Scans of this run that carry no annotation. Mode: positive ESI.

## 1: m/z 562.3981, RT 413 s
strong (>30%): 135.1203 146.0864 201.1634 301.7197 457.1283 562.4050
medium (5-30%): 90.9880 138.9061 176.8943 189.1646 241.1417 287.2395 305.1688 319.2214 361.9070 383.1966 435.3311 476.8412 500.3478 533.1386 543.3681 560.8843

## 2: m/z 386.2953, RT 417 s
strong (>30%): 95.0836 114.0932 300.8261 353.2835 386.2967
medium (5-30%): 128.9847 369.8810

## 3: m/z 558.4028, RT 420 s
strong (>30%): 89.0585 111.0705 117.0943 133.0859 139.1499 155.0970 177.1130 227.2376 240.9167 245.1344 271.0559 304.9395 344.8450 345.2401 390.1781 398.2497 495.3537 539.4131 550.4094 550.8898 551.3955 558.4028

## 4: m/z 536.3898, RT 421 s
strong (>30%): 89.0611 177.1164 234.8307 238.1629 248.9055 252.1622 265.1655 295.6899 299.1835 320.7504 324.1953 343.2520 399.2579 434.2344 453.8400 486.9302 511.0277 527.8751 529.8843 530.3375 534.3140 536.3936

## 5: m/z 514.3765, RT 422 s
strong (>30%): 89.0598 95.0874 111.0727 131.0725 141.0865 146.0912 177.1143 190.0214 221.1359 239.1550 271.2687 274.1708 290.1612 400.2756 406.2512 421.2449 497.3690 505.8651 506.3605 506.3898 506.8571 508.8289

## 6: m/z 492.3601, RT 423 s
strong (>30%): 74.8956 89.0584 98.0981 102.0695 188.0998 193.8772 195.0748 217.1455 221.1376 254.1519 284.8691 299.2386 362.2247 384.2557 393.2274 437.2369 475.3273 483.8532 484.8492 484.8839 486.8251 488.7657

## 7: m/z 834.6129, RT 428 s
strong (>30%): 112.8776 117.0553 226.9502 227.2258 256.9550 275.0902 283.2644 315.2949 333.0898 364.8593 398.7462 463.3167 559.5203 570.2786 621.8541 626.8461 671.3385 680.8131 697.4498 728.3717 792.7482 831.3578

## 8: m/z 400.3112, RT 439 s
strong (>30%): 115.0847 381.3384 400.3076
medium (5-30%): 109.1015 129.0524 149.0251 160.8636 216.9198 232.0787 297.0690 303.8954 311.2832 312.2895 365.3336 383.2975

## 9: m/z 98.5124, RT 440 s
strong (>30%): 90.5298 98.5101

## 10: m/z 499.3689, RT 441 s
strong (>30%): 89.0600 111.0685 133.0873 158.9907 178.1153 182.0877 188.1052 226.9552 231.1954 275.2252 288.9265 305.1653 305.7525 358.2102 384.2372 384.7586 385.2384 436.2730 490.8549 491.3555 493.3289 499.3673

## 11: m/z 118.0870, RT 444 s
strong (>30%): 118.0856
medium (5-30%): 104.2318

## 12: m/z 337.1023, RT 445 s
strong (>30%): 125.0950 135.0047 198.8720 257.9914 303.3067 311.1711 319.2853 321.3132 337.1062
medium (5-30%): 202.8756 220.9378 335.2043

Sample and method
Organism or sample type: Homo sapiens
Mass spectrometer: maXis
Clinical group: healthy
Material: skin swab, Armpit
Method: C18 positive ESI, maXis Q-TOF
Treatment: no beauty products
Time: week 1.5
Title: BP-Microbiome Skin samples 12 volunteers
MassIVE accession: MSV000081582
